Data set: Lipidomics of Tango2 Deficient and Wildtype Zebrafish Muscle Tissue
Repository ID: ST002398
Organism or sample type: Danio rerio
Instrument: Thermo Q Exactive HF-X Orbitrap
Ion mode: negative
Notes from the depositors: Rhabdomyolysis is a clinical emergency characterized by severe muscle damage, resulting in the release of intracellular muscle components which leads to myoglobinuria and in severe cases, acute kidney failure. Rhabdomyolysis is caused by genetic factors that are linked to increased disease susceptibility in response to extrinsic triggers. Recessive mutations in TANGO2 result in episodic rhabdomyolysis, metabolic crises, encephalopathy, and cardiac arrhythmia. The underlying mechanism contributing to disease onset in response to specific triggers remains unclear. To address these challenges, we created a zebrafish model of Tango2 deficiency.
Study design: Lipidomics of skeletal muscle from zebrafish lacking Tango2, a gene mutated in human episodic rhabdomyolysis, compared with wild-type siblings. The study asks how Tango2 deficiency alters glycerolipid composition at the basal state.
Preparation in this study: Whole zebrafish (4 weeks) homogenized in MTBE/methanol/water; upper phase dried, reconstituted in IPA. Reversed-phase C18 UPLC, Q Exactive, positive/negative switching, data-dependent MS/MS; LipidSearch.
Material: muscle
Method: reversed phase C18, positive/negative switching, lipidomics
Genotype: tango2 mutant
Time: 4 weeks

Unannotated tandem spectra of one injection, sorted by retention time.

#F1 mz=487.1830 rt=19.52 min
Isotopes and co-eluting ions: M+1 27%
#m/e | int
73.0397 | 76.12
85.0398 | 5.59
173.0582 | 11.35
218.0487 | 5.22
218.0744 | 11.64
259.1068 | 100.00
487.1836 | 53.08

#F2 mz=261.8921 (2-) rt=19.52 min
#m/e | int
99.9249 | 4.63
153.8680 | 3.70
160.8415 | 19.91
184.8773 | 5.54
201.8349 | 3.80
202.8871 | 7.56
210.8929 | 8.84
218.0511 | 8.83
219.8454 | 100.00
220.8531 | 7.05
223.8394 | 64.26
224.9082 | 8.70
225.8374 | 8.09
228.9031 | 24.79
240.9881 | 3.41
242.9184 | 23.43
243.8109 | 4.50
246.8690 | 34.18
261.8928 | 50.63
279.8574 | 22.50

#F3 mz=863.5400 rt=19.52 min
#m/e | int
213.0146 | 85.85
219.0119 | 59.68
219.0365 | 100.00
435.0228 | 68.25
591.6534 | 39.00

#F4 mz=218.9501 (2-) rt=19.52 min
#m/e | int
60.5788 | 23.07
61.9871 | 42.19
127.8696 | 33.20
128.8698 | 26.49
129.8667 | 83.05
158.8925 | 23.48
160.8419 | 79.04
170.9873 | 24.59
172.8828 | 22.43
174.9897 | 100.00
175.0367 | 26.50
184.8761 | 40.22
198.9822 | 26.44
198.9993 | 27.63
201.8345 | 96.05
201.8785 | 38.09
202.8872 | 30.48

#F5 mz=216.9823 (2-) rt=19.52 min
#m/e | int
61.9875 | 7.51
68.9948 | 3.11
96.9591 | 3.75
125.8725 | 8.75
126.8727 | 6.54
127.8695 | 100.00
128.8772 | 6.21
140.8991 | 3.65
145.0264 | 15.83
155.8858 | 4.11
156.8947 | 7.47
159.8596 | 27.10
170.8862 | 6.05
172.8669 | 4.66
172.9926 | 31.18
181.8965 | 6.79
184.8578 | 4.14
216.9855 | 54.88
219.0524 | 5.76

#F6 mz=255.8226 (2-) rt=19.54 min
#m/e | int
219.8454 | 100.00

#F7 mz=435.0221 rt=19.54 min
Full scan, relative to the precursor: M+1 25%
#m/e | int
60.9392 | 1.44
152.9947 | 0.69
174.9555 | 0.70
175.0276 | 0.51
269.3316 | 0.54
307.0011 | 0.76
327.0054 | 2.75
338.8969 | 0.54
347.0132 | 1.92
352.1685 | 0.52
353.9355 | 0.53
367.0190 | 0.66
395.0065 | 0.89
415.0215 | 2.45
435.0232 | 100.00

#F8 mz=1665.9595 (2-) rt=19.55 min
#m/e | int
143.1672 | 31.01
145.8074 | 32.13
149.4129 | 32.50
712.2545 | 100.00
1132.9048 | 35.25

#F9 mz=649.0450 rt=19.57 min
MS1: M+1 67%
#m/e | int
60.9329 | 3.56
192.9042 | 1.09
213.0144 | 3.21
347.0112 | 2.24
367.0205 | 1.96
434.0210 | 1.72
435.0237 | 21.37
521.0182 | 1.62
526.2175 | 1.58
580.0495 | 3.15
629.0424 | 2.61
649.0457 | 100.00

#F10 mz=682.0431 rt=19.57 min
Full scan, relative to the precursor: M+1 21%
#m/e | int
60.9315 | 8.09
60.9345 | 4.54
143.0110 | 21.07
213.0143 | 43.29
214.0214 | 3.67
229.0091 | 7.64
239.0123 | 7.22
335.1232 | 4.01
453.0340 | 100.00
650.0524 | 14.94
682.0419 | 50.78

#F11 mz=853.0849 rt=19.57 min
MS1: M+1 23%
#m/e | int
60.9295 | 39.18
60.9326 | 28.98
332.7319 | 24.65
662.8453 | 23.75
702.2506 | 32.23
853.0846 | 100.00

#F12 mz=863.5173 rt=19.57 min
#m/e | int
60.9370 | 35.21
60.9401 | 63.33
66.9999 | 32.25
110.0415 | 29.49
134.9586 | 29.88
213.0148 | 98.32
263.0407 | 27.34
308.7650 | 26.90
710.8556 | 100.00
710.9896 | 55.08

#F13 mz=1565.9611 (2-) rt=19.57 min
#m/e | int
111.4743 | 24.72
301.7145 | 31.10
437.7398 | 26.83
711.0572 | 100.00

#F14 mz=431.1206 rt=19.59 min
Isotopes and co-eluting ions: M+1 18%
#m/e | int
57.0084 | 3.65
60.9322 | 5.93
143.0503 | 4.95
171.0555 | 4.85
173.0581 | 39.70
199.0375 | 68.99
231.0093 | 5.35
231.0751 | 100.00
231.1008 | 5.45
390.9954 | 4.87
411.0061 | 12.99
431.1162 | 22.91

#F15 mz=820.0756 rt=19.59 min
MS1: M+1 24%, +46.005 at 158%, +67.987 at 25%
#m/e | int
77.0486 | 12.82
138.9058 | 11.91
196.0144 | 13.09
284.3340 | 11.88
320.6990 | 13.79
340.2385 | 16.72
379.0061 | 14.23
740.3171 | 14.26
820.0745 | 100.00

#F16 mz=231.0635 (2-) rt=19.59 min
#m/e | int
84.9375 | 3.30
99.9247 | 13.38
100.9323 | 6.40
115.9197 | 8.02
116.9276 | 6.92
127.8693 | 19.59
140.9597 | 20.19
142.9433 | 5.02
143.9515 | 6.62
147.0606 | 4.59
156.9548 | 21.96
159.0422 | 46.83
167.0670 | 25.85
175.9408 | 11.14
181.8971 | 9.82
182.8969 | 4.49
182.9874 | 4.65
184.9501 | 100.00
185.0580 | 4.24
186.9339 | 6.16
187.0733 | 9.39
187.9417 | 7.60
190.9922 | 5.97
202.8863 | 4.49
202.9603 | 4.06
210.9799 | 3.88
210.9995 | 7.48
219.1147 | 8.23
231.0639 | 87.16

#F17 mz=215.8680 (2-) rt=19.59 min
#m/e | int
125.8724 | 100.00
126.8803 | 7.65
157.8625 | 28.47
170.8707 | 4.51

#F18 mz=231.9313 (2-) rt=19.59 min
#m/e | int
60.5888 | 10.78
61.9874 | 4.68
84.9377 | 18.68
99.9249 | 59.18
100.9325 | 24.65
113.9407 | 10.32
115.9197 | 43.36
116.9278 | 32.37
125.8724 | 6.21
127.8694 | 100.00
128.8781 | 9.74
129.9355 | 22.84
134.0466 | 8.00
135.9156 | 4.82
141.9362 | 8.78
142.9435 | 24.08
143.9512 | 39.62
144.9232 | 15.14
147.9466 | 9.44
157.9313 | 5.66
159.0426 | 9.04
159.8592 | 25.98
160.0460 | 10.60
175.9413 | 70.26
179.1159 | 4.93
181.8971 | 41.33
183.8940 | 10.80
185.9510 | 8.95
186.8738 | 5.62
186.9347 | 29.88
187.8811 | 4.84
187.9416 | 41.43
188.0766 | 5.20
204.8827 | 21.08
218.6787 | 25.24
218.9240 | 5.82

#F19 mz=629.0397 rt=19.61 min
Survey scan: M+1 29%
#m/e | int
55.9569 | 1.25
119.0930 | 1.24
248.2275 | 1.38
248.7998 | 1.44
249.9838 | 1.47
375.3634 | 1.65
509.0534 | 1.56
543.6652 | 1.30
629.0396 | 100.00

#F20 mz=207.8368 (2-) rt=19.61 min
#m/e | int
125.8724 | 51.81
127.8695 | 100.00
157.8624 | 12.07
159.8595 | 25.68
162.8386 | 42.53
163.8464 | 38.43
163.9859 | 4.97
207.8383 | 4.58

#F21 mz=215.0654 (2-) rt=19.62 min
#m/e | int
122.8934 | 5.04
125.8724 | 100.00
126.8803 | 8.31
157.8625 | 29.20
170.8703 | 4.53
182.8586 | 9.75
194.9875 | 5.93

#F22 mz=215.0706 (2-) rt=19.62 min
#m/e | int
122.8929 | 4.42
125.8724 | 100.00
126.8802 | 6.52
157.8625 | 26.64
166.9916 | 3.37
170.8707 | 4.57
182.8598 | 7.70
194.9868 | 5.31
215.0696 | 3.49

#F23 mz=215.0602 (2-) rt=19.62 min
#m/e | int
122.8933 | 3.74
125.8724 | 100.00
126.8803 | 7.43
157.8625 | 28.37
170.8706 | 4.66
182.8593 | 9.21
194.9866 | 4.25
219.1134 | 3.94

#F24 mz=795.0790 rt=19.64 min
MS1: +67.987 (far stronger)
#m/e | int
125.0881 | 16.32
180.8303 | 16.00
217.0321 | 100.00
301.7003 | 23.39
438.8128 | 16.17
460.0960 | 17.30
795.0742 | 59.28

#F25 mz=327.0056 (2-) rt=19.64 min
#m/e | int
60.5723 | 1.99
71.5249 | 1.95
78.8449 | 1.71
89.8528 | 1.77
178.8244 | 2.09
219.3439 | 3.26
219.3700 | 5.57
274.4385 | 1.83
286.9914 | 9.47
307.0000 | 26.76
327.0053 | 100.00

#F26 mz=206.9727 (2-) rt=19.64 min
#m/e | int
75.0022 | 5.60
118.9922 | 52.54
125.8724 | 25.49
126.8727 | 3.20
127.8694 | 45.90
157.8625 | 6.37
159.8595 | 10.46
162.8384 | 17.21
162.9823 | 100.00
163.8465 | 17.85
174.8604 | 5.62
206.9717 | 26.56

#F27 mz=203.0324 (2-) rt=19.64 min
#m/e | int
123.8769 | 4.54
159.0421 | 100.00
160.0457 | 3.10
160.8924 | 4.41
166.8328 | 3.11
203.0323 | 32.42
221.8429 | 3.63

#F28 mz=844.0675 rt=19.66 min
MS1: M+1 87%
#m/e | int
60.9313 | 100.00
65.9570 | 41.65
92.1140 | 43.55
116.1374 | 41.60
148.8884 | 41.11
352.8123 | 53.81
702.2632 | 67.43

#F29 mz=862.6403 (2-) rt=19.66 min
#m/e | int
60.9262 | 26.55
60.9305 | 78.71
68.4073 | 25.84
70.0335 | 25.44
101.4965 | 30.24
130.3584 | 30.49
213.0145 | 100.00
280.2505 | 30.11
301.7086 | 66.42
534.3095 | 34.93
702.3500 | 33.61
702.4689 | 46.01
823.9749 | 31.81

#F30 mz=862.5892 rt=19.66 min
#m/e | int
67.0696 | 40.98
213.0148 | 100.00
226.7947 | 38.91
